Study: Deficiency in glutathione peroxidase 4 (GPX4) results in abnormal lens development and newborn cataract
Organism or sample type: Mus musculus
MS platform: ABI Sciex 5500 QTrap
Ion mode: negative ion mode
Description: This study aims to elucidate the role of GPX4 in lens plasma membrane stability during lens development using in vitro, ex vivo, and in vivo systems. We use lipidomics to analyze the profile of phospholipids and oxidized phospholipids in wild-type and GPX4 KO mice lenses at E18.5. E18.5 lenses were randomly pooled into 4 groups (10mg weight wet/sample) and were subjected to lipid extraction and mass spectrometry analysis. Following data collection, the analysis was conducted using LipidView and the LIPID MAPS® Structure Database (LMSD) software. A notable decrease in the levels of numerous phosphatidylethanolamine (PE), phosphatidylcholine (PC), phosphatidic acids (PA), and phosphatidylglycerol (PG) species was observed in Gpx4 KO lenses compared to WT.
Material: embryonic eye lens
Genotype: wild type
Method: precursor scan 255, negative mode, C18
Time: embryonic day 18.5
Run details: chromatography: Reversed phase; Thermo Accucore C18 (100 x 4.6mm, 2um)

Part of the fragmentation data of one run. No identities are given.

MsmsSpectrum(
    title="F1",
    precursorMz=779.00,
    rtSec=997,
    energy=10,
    mzs=[255.20,256.24,307.01,359.08,366.98,391.01,416.96,418.98,458.94,462.28,474.90,480.22,481.23,482.93,484.94,508.90,514.93,516.89,526.90,534.90,554.87,574.96,585.18,590.91,594.91,618.88,632.88,634.84,653.00,658.94,698.90,718.37,718.90,719.40,758.89,778.86],
    intensities=[1000,301,185,152,134,127,163,127,257,239,145,391,185,156,149,167,181,141,196,188,228,348,163,127,482,152,268,130,185,149,130,312,261,652,235,732]
)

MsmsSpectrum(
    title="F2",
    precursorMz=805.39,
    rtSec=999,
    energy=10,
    mzs=[255.22,256.21,281.24,282.28,310.95,330.99,334.95,349.10,353.91,362.04,374.99,432.92,454.87,474.91,480.25,481.18,481.35,489.16,498.82,506.20,506.90,507.32,510.89,578.75,580.86,588.88,598.86,636.96,664.89,744.53,744.85,745.39,745.79,746.17,759.50,764.90],
    intensities=[497,144,193,107,43,43,96,48,53,21,64,27,32,37,139,43,64,64,32,193,48,160,107,80,37,107,59,43,37,32,43,1000,32,53,144,107]
)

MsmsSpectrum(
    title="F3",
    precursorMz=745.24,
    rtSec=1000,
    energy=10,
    mzs=[282.42,300.84,307.25,349.09,351.06,381.98,386.93,396.95,407.01,413.00,414.98,417.04,432.99,440.91,447.99,448.91,450.80,464.96,496.88,506.96,520.95,540.88,544.89,551.00,556.94,560.86,584.96,586.95,604.83,624.92,665.03,684.85,704.89,724.86,744.88,745.48],
    intensities=[234,270,162,189,171,153,270,234,216,306,180,198,478,198,153,180,243,162,180,162,333,297,180,189,180,189,243,180,171,162,243,360,387,459,1000,171]
)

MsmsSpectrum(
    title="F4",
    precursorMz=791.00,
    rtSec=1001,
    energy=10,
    mzs=[255.25,311.05,354.98,403.20,450.93,452.88,454.98,466.90,472.98,474.92,491.00,492.25,492.94,493.26,514.91,522.96,524.98,534.99,564.89,566.85,576.99,584.89,586.89,588.89,603.00,604.89,646.94,670.93,692.80,710.85,728.96,730.43,730.86,731.46,770.90,790.87],
    intensities=[532,316,205,327,228,316,146,246,158,281,158,1000,216,363,146,275,158,164,187,327,211,164,234,228,175,158,158,275,158,240,152,515,193,479,164,450]
)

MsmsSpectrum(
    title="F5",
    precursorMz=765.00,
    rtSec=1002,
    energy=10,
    mzs=[304.95,331.00,355.02,377.19,378.99,379.85,381.01,406.91,418.97,446.97,452.98,454.95,463.96,467.25,476.91,494.89,500.90,502.95,520.97,538.92,540.92,578.95,580.86,584.95,598.89,604.84,616.85,624.90,644.93,664.90,684.89,704.87,705.49,724.89,744.89,764.88],
    intensities=[396,465,307,356,297,327,297,297,297,346,406,297,297,307,634,356,891,346,713,307,465,505,366,307,584,485,475,673,812,505,396,485,317,535,990,1000]
)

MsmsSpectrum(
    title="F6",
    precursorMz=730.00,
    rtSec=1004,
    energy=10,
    mzs=[300.15,301.01,341.95,349.90,391.90,401.95,402.94,405.09,406.03,419.91,437.87,443.98,450.97,459.90,465.89,476.01,483.89,485.95,505.93,509.91,510.06,541.98,545.79,549.98,559.91,576.01,583.83,589.90,605.90,609.90,629.92,649.90,669.90,689.86,709.85,729.86],
    intensities=[153,161,161,197,153,241,168,204,197,146,212,175,146,204,175,175,161,226,292,219,182,182,241,161,219,197,168,212,277,241,584,453,336,409,752,1000]
)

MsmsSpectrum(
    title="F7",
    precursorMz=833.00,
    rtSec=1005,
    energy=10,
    mzs=[281.22,283.27,309.31,310.48,371.11,378.88,387.01,392.95,428.99,452.92,464.81,480.90,492.80,496.89,508.26,514.95,516.21,529.01,534.94,548.91,568.92,584.92,593.05,606.89,612.85,616.80,628.95,649.01,688.85,712.89,732.86,752.91,772.45,772.89,773.41,832.94],
    intensities=[620,141,491,117,61,49,110,49,98,61,49,129,74,49,337,110,49,92,86,98,92,61,74,98,147,61,55,92,68,104,92,98,1000,233,521,258]
)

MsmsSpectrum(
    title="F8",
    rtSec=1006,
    mzs=[301.89,322.42,326.62,338.68,341.90,347.00,358.86,384.00,391.00,399.00,406.00,414.00,419.00,423.62,433.21,436.30,457.00,469.71,476.18,559.78,655.00,701.25,718.55,730.90,745.58,751.10,778.76,791.62,796.00,805.71,833.31,850.20],
    intensities=[70,42,61,70,33,75,365,37,126,84,51,47,98,70,84,23,47,14,56,33,98,135,448,98,738,23,851,168,75,1000,65,19]
)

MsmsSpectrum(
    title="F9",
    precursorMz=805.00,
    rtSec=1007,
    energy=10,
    mzs=[255.21,256.24,281.20,345.10,392.95,409.05,424.92,432.98,448.95,451.86,455.98,462.16,480.26,487.09,492.97,506.26,508.90,521.04,536.88,540.97,580.91,584.80,600.95,606.90,618.92,624.96,638.84,644.93,658.81,684.79,700.92,720.99,744.38,744.62,745.39,804.88],
    intensities=[1000,422,931,196,294,206,157,206,206,157,235,177,392,177,157,363,157,167,177,177,343,206,235,206,412,206,157,510,177,157,157,177,441,206,1000,529]
)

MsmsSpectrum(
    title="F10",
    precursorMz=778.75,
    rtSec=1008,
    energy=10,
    mzs=[227.27,255.19,328.92,331.21,335.05,351.00,365.00,369.94,376.89,379.02,408.85,415.00,421.16,437.00,438.88,446.85,452.87,462.17,462.97,480.20,516.94,524.80,527.08,554.85,574.90,587.05,588.90,594.96,614.83,634.80,658.87,678.84,718.40,718.95,758.95,778.89],
    intensities=[27,1000,33,22,197,49,98,38,16,22,66,22,16,44,44,33,38,22,33,634,16,22,66,98,22,49,44,142,22,44,87,76,732,131,44,153]
)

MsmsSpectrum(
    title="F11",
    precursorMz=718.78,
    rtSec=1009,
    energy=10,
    mzs=[255.22,306.99,314.99,327.00,340.95,351.01,391.05,392.91,395.00,418.96,434.87,438.98,442.96,444.94,454.97,468.85,472.89,474.91,480.21,488.91,494.86,508.94,512.92,514.96,534.90,554.99,574.96,578.84,618.92,638.85,658.92,672.95,678.87,698.90,718.41,718.91],
    intensities=[466,148,175,190,196,206,344,169,201,180,175,190,153,217,180,206,291,286,148,148,196,169,148,381,286,185,312,243,487,402,635,190,460,603,497,1000]
)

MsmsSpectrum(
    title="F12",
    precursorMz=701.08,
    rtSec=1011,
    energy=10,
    mzs=[342.91,357.01,358.98,361.01,370.96,375.00,381.02,400.97,409.03,416.88,424.90,428.95,434.95,436.96,455.03,456.92,469.06,474.87,476.95,494.92,496.92,512.88,514.93,516.91,518.89,520.88,536.89,560.87,574.96,580.90,600.88,620.93,640.83,660.97,680.92,700.87],
    intensities=[185,174,242,191,270,225,264,270,275,264,185,326,180,287,180,405,163,174,382,259,584,242,225,326,169,219,343,247,169,230,320,376,337,472,579,1000]
)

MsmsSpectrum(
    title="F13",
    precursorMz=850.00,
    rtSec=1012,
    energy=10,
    mzs=[413.95,424.97,443.05,465.91,479.00,510.03,517.95,520.05,521.99,537.93,545.97,552.00,565.92,577.94,584.00,585.91,625.92,642.05,643.93,645.96,663.90,665.90,669.85,689.93,709.92,725.78,744.42,749.83,769.88,789.88,799.46,803.76,809.82,811.82,829.84,849.85],
    intensities=[366,336,275,252,275,298,282,282,244,252,252,244,244,405,290,351,687,275,458,519,252,511,313,481,298,275,1000,397,504,725,771,534,351,405,321,908]
)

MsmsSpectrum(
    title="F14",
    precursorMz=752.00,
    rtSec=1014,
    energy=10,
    mzs=[329.03,357.98,382.05,387.95,395.19,413.96,429.89,439.95,443.88,447.93,455.96,503.98,511.92,513.96,519.91,523.84,537.88,543.92,548.00,549.96,563.86,567.88,585.90,587.95,607.90,609.80,611.86,625.88,631.88,647.90,651.88,691.90,711.85,731.86,751.90,752.14],
    intensities=[282,235,282,212,471,388,424,494,235,435,282,376,388,294,212,753,306,424,247,259,247,353,212,635,294,318,318,282,506,259,577,447,247,694,1000,812]
)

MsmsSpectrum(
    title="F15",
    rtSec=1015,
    mzs=[303.43,322.68,334.89,338.68,343.50,358.62,372.71,378.71,387.67,419.31,448.00,467.00,513.43,590.00,634.60,643.40,701.29,718.42,730.20,745.08,750.71,758.64,765.00,772.17,778.53,791.06,806.01,832.50,864.00],
    intensities=[102,86,38,59,86,231,16,32,129,151,21,145,188,65,65,32,183,242,43,226,16,27,75,48,1000,720,812,21,65]
)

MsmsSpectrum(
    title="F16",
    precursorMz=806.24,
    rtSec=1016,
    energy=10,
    mzs=[255.23,255.44,281.32,283.24,462.30,463.14,468.99,480.15,502.01,508.20,508.38,515.93,538.92,581.81,645.95,669.92,686.03,705.86,717.80,746.39],
    intensities=[719,40,116,312,45,20,20,236,75,312,75,25,10,50,20,10,25,70,45,1000]
)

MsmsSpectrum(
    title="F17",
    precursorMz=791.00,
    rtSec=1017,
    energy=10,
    mzs=[255.24,255.60,363.08,376.98,379.05,403.21,424.96,426.98,436.92,440.88,456.94,468.96,474.90,486.96,492.32,492.88,493.36,498.82,500.89,514.96,517.92,542.98,546.85,560.91,567.16,613.03,614.90,626.89,670.90,690.84,704.84,730.41,731.43,750.85,770.96,790.89],
    intensities=[345,263,105,152,158,287,170,111,140,140,111,105,158,193,1000,117,251,152,129,158,129,129,193,170,111,181,129,152,117,205,117,351,462,181,146,304]
)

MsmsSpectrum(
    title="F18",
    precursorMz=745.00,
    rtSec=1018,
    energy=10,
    mzs=[255.39,281.26,318.88,328.97,337.03,370.00,381.05,390.90,403.07,408.94,420.96,430.80,432.91,446.97,450.93,454.90,456.86,460.90,466.97,492.91,498.87,500.93,504.88,506.85,514.96,540.88,544.95,560.97,584.94,598.82,620.89,624.86,644.87,681.00,725.05,744.85],
    intensities=[286,464,286,214,554,428,375,286,268,661,464,214,250,464,393,428,214,411,250,428,428,536,447,482,214,464,375,875,643,375,536,1000,804,750,554,857]
)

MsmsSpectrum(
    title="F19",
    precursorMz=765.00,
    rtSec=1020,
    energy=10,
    mzs=[313.02,377.05,411.11,416.92,418.95,438.00,440.96,466.25,466.89,467.26,486.89,500.86,508.99,520.95,532.89,538.90,540.89,560.90,570.90,576.86,580.85,596.91,598.88,600.97,624.89,636.84,640.92,664.85,684.85,704.44,704.98,705.45,718.40,744.86,764.82,765.32],
    intensities=[329,370,370,301,397,329,343,479,329,534,507,274,658,603,384,397,767,1000,288,356,384,288,356,534,329,384,781,479,301,425,411,397,288,493,534,329]
)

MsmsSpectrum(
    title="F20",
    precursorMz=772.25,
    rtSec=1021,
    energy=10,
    mzs=[152.98,281.24,309.29,333.04,356.23,370.00,374.00,375.18,386.80,389.20,401.15,403.22,417.28,421.20,424.00,428.92,430.95,435.15,441.90,449.92,451.92,490.25,508.30,534.22,553.77,565.83,567.91,590.85,631.96,671.26,685.40,691.86,700.36,726.45,771.90,772.43],
    intensities=[52,103,72,65,39,67,34,156,29,34,109,1000,36,187,34,26,44,52,81,41,42,26,39,54,64,31,33,37,31,81,44,55,29,28,54,205]
)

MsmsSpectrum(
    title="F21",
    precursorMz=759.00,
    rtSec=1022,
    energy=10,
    mzs=[255.23,282.19,308.95,345.03,347.06,368.97,376.99,389.06,391.20,393.00,406.95,422.93,429.92,435.14,436.25,440.95,442.86,448.92,454.93,460.87,464.91,468.91,473.01,474.93,476.85,486.91,488.93,490.85,534.86,543.08,554.85,562.88,574.87,718.85,738.95,758.80],
    intensities=[378,432,406,270,270,297,216,1000,595,216,648,541,189,378,487,757,270,432,324,189,270,406,270,757,324,459,297,324,432,648,324,432,324,757,595,487]
)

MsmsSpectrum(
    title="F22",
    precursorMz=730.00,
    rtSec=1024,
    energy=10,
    mzs=[281.17,311.05,320.02,329.15,342.07,351.99,357.95,370.01,390.00,403.07,411.86,435.89,436.95,448.15,461.95,465.15,466.10,478.02,481.99,485.95,489.19,499.90,501.92,519.92,522.09,523.97,536.34,545.86,565.88,610.01,649.99,650.49,670.08,689.92,729.87,730.35],
    intensities=[286,490,326,306,306,306,367,408,245,204,326,510,796,245,408,245,245,204,510,408,245,245,286,245,286,265,347,326,367,510,469,245,755,224,1000,245]
)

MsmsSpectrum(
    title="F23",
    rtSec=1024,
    mzs=[302.00,339.12,399.00,422.53,439.50,690.20,700.90,716.68,744.68,761.03,779.56,803.80],
    intensities=[43,215,419,237,65,43,183,247,118,1000,387,43]
)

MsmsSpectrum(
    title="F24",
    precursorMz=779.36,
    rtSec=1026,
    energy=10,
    mzs=[112.99,255.19,316.93,323.00,324.99,333.45,345.07,351.08,358.12,378.96,382.94,400.96,402.91,413.01,422.95,424.96,426.89,441.00,443.01,450.96,454.87,470.91,481.21,482.87,486.92,506.90,510.90,530.90,551.00,614.90,634.91,676.86,719.43,741.57,743.70,758.86],
    intensities=[469,593,547,562,328,281,453,391,344,593,562,531,359,438,531,500,422,1000,609,547,516,766,984,422,406,312,438,593,344,500,328,312,953,422,312,531]
)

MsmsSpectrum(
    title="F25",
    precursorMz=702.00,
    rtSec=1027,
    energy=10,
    mzs=[281.19,283.19,294.95,322.55,326.97,346.08,349.05,359.90,373.87,403.98,404.96,408.87,409.98,411.98,413.92,415.90,419.13,420.06,433.92,438.13,441.92,449.94,459.90,461.85,497.93,517.90,602.04,621.97,643.74,663.55,664.75,665.56,681.52,681.89,682.54,701.81],
    intensities=[106,212,141,212,165,188,141,177,212,165,106,106,306,365,141,106,376,177,235,165,129,282,141,106,224,494,177,353,165,329,165,329,1000,118,412,153]
)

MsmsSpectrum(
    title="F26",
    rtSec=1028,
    mzs=[334.40,358.42,427.50,462.50,487.88,620.00,718.43,761.50],
    intensities=[857,643,143,929,1000,643,714,714]
)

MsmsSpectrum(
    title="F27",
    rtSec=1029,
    mzs=[301.29,314.42,322.15,354.50,358.25,399.76,406.33,510.40,522.50,529.64,572.00,593.25,717.40,761.20,779.00],
    intensities=[125,1000,208,208,417,292,208,500,167,208,333,333,250,333,500]
)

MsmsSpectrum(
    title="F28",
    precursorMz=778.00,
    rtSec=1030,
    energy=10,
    mzs=[255.20,303.98,318.08,322.14,331.01,333.08,345.97,356.90,359.93,370.05,370.98,373.93,380.89,383.93,409.94,412.11,429.95,434.06,438.25,461.96,529.85,534.87,549.93,555.80,573.86,593.83,657.85,693.80,718.42,739.51,740.66,741.50,757.44,758.52,759.48,760.50],
    intensities=[447,152,125,143,303,161,205,134,125,179,143,134,143,322,152,143,161,223,107,205,241,125,223,134,143,143,339,125,188,839,125,616,125,232,929,1000]
)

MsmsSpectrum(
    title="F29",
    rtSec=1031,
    mzs=[431.50,512.76,701.65,717.00,804.50],
    intensities=[828,1000,345,276,138]
)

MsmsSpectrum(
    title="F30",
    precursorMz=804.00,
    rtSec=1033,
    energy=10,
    mzs=[255.27,284.35,297.17,299.15,302.90,315.91,320.09,336.05,358.97,382.85,402.04,419.85,421.13,423.95,440.10,441.89,445.05,445.99,480.19,506.17,535.89,547.65,551.86,558.63,560.62,639.75,665.70,725.51,727.55,729.60,744.41,745.56,763.90,783.67,785.49,786.46],
    intensities=[392,235,451,686,235,294,451,353,333,235,274,902,784,471,235,294,235,274,314,510,255,294,980,529,706,294,294,588,1000,745,921,333,353,353,314,274]
)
